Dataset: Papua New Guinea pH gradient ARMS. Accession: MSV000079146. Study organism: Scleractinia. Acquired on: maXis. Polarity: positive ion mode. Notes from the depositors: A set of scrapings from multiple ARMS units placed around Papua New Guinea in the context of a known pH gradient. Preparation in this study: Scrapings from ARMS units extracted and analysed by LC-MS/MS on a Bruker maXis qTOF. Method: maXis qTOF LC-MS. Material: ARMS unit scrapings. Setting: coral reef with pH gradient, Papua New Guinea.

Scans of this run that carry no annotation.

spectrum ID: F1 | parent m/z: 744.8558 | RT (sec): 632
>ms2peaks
[617.2841:14]
[608.9044:26]
[608.8757:23]
[608.5093:16]
[577.9166:15]
[541.8920:18]
[540.8845:31]
[498.9123:18]
[498.8768:16]
[474.9583:16]
[474.9236:16]
[473.9045:21]
[472.9005:36]
[470.9303:22]
[469.9224:70]
[430.9130:17]
[420.8807:15]
[410.3403:17]
[406.9610:14]
[405.9155:20]
[404.9111:24]
[401.9392:30]
[384.3206:15]
[363.1544:17]
[362.9243:38]
[353.3384:16]
[336.9229:100]
[333.9461:16]
[270.9705:20]
[235.1276:21]
[228.9465:20]
[227.9538:24]
[226.9507:44]
[200.9423:18]
[158.9711:16]
[129.9885:18]

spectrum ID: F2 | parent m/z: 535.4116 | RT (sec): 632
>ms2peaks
[533.4610:16]
[533.4062:17]
[533.3546:15]
[533.2450:12]
[532.3492:18]
[507.8155:17]
[492.4081:15]
[470.1735:16]
[469.3237:12]
[464.3530:13]
[430.9076:16]
[403.0117:16]
[401.2920:13]
[397.2795:14]
[397.2298:17]
[375.9280:14]
[371.1662:12]
[364.9315:15]
[363.9247:13]
[362.9214:34]
[330.2433:16]
[319.2194:17]
[305.1863:17]
[295.9434:19]
[294.9342:13]
[289.1729:17]
[266.9625:17]
[265.9644:55]
[249.1233:18]
[235.1276:19]
[227.9522:20]
[226.9508:100]
[196.0914:13]
[158.9646:36]
[153.0503:18]
[129.9935:16]

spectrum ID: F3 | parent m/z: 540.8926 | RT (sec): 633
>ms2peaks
[538.8265:4]
[538.6233:7]
[538.5864:12]
[538.2031:5]
[536.4316:4]
[511.3167:15]
[475.7191:5]
[475.3112:13]
[473.3521:12]
[470.3606:7]
[437.3968:8]
[385.1846:10]
[362.9433:12]
[337.9341:6]
[336.9250:10]
[311.2843:9]
[289.2957:6]
[288.1494:7]
[282.2711:10]
[270.9812:11]
[266.9817:15]
[265.9623:28]
[252.8793:11]
[231.1628:6]
[226.9477:26]
[224.7627:4]
[221.9698:15]
[202.9651:11]
[200.9519:100]
[200.9232:5]
[197.9842:14]
[175.9561:5]
[158.9591:11]
[135.0056:12]
[129.9881:10]
[58.0481:10]

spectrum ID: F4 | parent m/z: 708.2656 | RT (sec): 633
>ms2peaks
[708.2666:12]
[706.4564:20]
[705.4572:27]
[704.7119:14]
[685.2491:15]
[670.2371:12]
[669.2383:22]
[668.2377:22]
[667.2340:42]
[666.5702:12]
[651.4786:13]
[643.8107:13]
[606.8335:14]
[595.4110:14]
[573.3193:12]
[566.8629:12]
[505.3268:19]
[494.5582:14]
[472.9062:11]
[438.3440:27]
[437.3357:77]
[435.9288:14]
[430.9121:12]
[378.9063:12]
[375.9293:14]
[371.1483:12]
[364.9175:14]
[363.9373:13]
[362.9276:19]
[353.2273:18]
[352.9170:12]
[295.9409:14]
[268.9441:12]
[226.9546:100]
[200.9543:16]
[158.9628:14]

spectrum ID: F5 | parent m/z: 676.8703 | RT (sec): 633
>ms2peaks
[676.8602:17]
[674.5581:15]
[673.4783:17]
[651.8698:22]
[583.8811:14]
[575.3188:25]
[573.3127:13]
[540.8915:28]
[540.0144:13]
[539.9589:16]
[514.8670:17]
[474.9271:16]
[472.9080:34]
[470.9305:16]
[466.2348:14]
[446.8918:13]
[432.9339:15]
[430.9167:33]
[404.9193:100]
[402.9389:17]
[378.9179:15]
[375.9331:15]
[362.9445:27]
[362.9211:52]
[336.9278:89]
[333.9472:15]
[328.9147:18]
[320.2240:16]
[270.9812:16]
[265.9608:13]
[263.1144:19]
[228.1379:14]
[226.9532:50]
[200.9501:29]
[158.9691:13]
[150.1251:15]

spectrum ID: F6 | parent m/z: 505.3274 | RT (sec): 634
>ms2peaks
[503.4016:8]
[503.3525:7]
[503.2900:10]
[475.2126:15]
[462.3037:10]
[446.3335:5]
[439.3480:6]
[438.4307:4]
[438.3421:33]
[437.3401:100]
[437.2772:10]
[437.1898:8]
[435.3375:8]
[435.2404:6]
[433.2456:11]
[378.9189:10]
[321.8758:7]
[302.9220:16]
[301.2202:13]
[293.1341:12]
[263.1699:10]
[253.8810:12]
[243.9408:10]
[226.9487:11]
[200.9406:4]
[185.8923:13]
[184.8924:13]
[163.9410:10]
[158.9684:21]
[107.9703:13]

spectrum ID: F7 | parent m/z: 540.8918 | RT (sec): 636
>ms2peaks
[539.2706:15]
[538.5869:10]
[520.4252:11]
[501.4826:9]
[497.3820:11]
[493.2938:16]
[446.8838:16]
[405.2862:12]
[376.0956:11]
[362.9329:18]
[339.1391:9]
[336.9290:9]
[293.1234:18]
[278.1140:12]
[274.1192:9]
[271.0699:19]
[269.9603:13]
[268.9607:12]
[265.9591:15]
[255.0838:15]
[243.9454:20]
[242.9267:12]
[230.9392:12]
[227.9548:11]
[226.9502:21]
[216.9259:9]
[208.9516:10]
[205.0831:14]
[201.9487:20]
[200.9530:100]
[198.9564:12]
[178.9893:9]
[158.9637:35]
[134.9941:16]
[129.9890:32]
[107.9681:11]

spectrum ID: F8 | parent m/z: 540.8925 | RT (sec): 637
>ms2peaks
[539.3560:5]
[539.3051:5]
[539.2589:4]
[538.5613:5]
[538.3396:5]
[484.4909:3]
[471.2613:8]
[461.0651:9]
[366.9071:5]
[340.8990:10]
[339.1595:6]
[339.0166:6]
[336.9238:18]
[334.2879:6]
[323.1819:10]
[311.1111:5]
[284.0986:6]
[271.9738:8]
[268.9485:10]
[266.9657:9]
[265.9716:6]
[252.8910:11]
[244.9194:4]
[241.9943:4]
[226.9521:29]
[223.0912:6]
[202.9530:6]
[201.9534:7]
[200.9524:100]
[198.9807:7]
[197.9770:8]
[173.0793:9]
[158.9625:14]
[135.0190:8]
[134.9981:8]
[129.9856:22]

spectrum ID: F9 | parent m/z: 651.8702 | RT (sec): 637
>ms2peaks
[649.4637:13]
[637.8736:15]
[608.5778:8]
[581.3566:11]
[534.3712:13]
[530.8531:9]
[504.1981:8]
[497.4507:11]
[477.3552:21]
[472.8915:14]
[448.9539:12]
[430.9056:15]
[422.8958:13]
[407.1415:12]
[404.9163:21]
[401.9584:15]
[394.9028:12]
[379.9167:11]
[378.9824:19]
[362.9233:16]
[336.9343:22]
[311.9159:11]
[310.9356:10]
[310.8268:11]
[305.8575:9]
[294.9341:15]
[289.1491:16]
[268.9333:13]
[245.9389:16]
[243.9412:47]
[242.9230:36]
[226.9508:100]
[200.9518:17]
[174.9432:20]
[158.9654:22]
[141.9839:15]

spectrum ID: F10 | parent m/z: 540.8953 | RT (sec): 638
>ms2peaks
[539.3256:13]
[538.3600:8]
[537.5292:6]
[422.2182:10]
[388.8648:13]
[370.9949:11]
[338.0694:7]
[337.0712:6]
[331.0839:9]
[311.9131:10]
[310.9262:6]
[294.9489:8]
[293.1845:4]
[270.9760:12]
[266.0018:11]
[265.9664:7]
[263.1305:8]
[253.8740:7]
[242.9435:11]
[238.1193:10]
[226.9480:20]
[210.8717:6]
[203.0559:4]
[201.9581:12]
[201.2534:4]
[200.9796:7]
[200.9541:100]
[198.0113:10]
[178.9865:10]
[174.9549:10]
[173.0799:7]
[158.9622:8]
[135.0037:14]
[132.9806:7]
[129.9844:6]

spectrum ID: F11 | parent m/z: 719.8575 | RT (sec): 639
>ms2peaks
[717.3631:12]
[611.8641:10]
[608.8747:17]
[545.3506:12]
[495.5634:11]
[482.9476:11]
[472.8976:11]
[465.6849:12]
[465.2169:11]
[447.9053:24]
[447.1569:11]
[431.1965:13]
[430.9176:23]
[418.2487:13]
[409.8903:12]
[405.9191:10]
[404.9084:10]
[401.9514:13]
[394.2955:13]
[379.9217:21]
[378.9161:24]
[378.8943:12]
[362.9964:13]
[362.9249:21]
[336.9262:27]
[315.9470:10]
[313.2783:11]
[312.0467:10]
[310.9355:10]
[292.2277:11]
[265.9680:17]
[243.9404:13]
[242.9215:14]
[227.9546:16]
[226.9544:100]
[158.9605:11]

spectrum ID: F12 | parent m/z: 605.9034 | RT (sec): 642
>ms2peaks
[603.4070:13]
[603.3684:13]
[556.7923:14]
[541.2737:11]
[536.2847:10]
[531.4748:12]
[469.2611:14]
[467.2973:12]
[465.2217:16]
[440.9548:10]
[438.8594:11]
[436.3324:15]
[430.9160:13]
[426.8563:11]
[421.3031:9]
[414.7724:8]
[401.9318:12]
[362.9272:14]
[337.1848:21]
[336.9473:11]
[335.0213:13]
[333.9912:15]
[307.9439:16]
[298.9169:17]
[268.9432:29]
[265.9599:81]
[249.1558:17]
[249.1056:19]
[243.9373:15]
[242.9251:12]
[227.9548:21]
[226.9525:84]
[200.9545:100]
[197.9731:31]
[158.9664:19]
[129.9981:41]
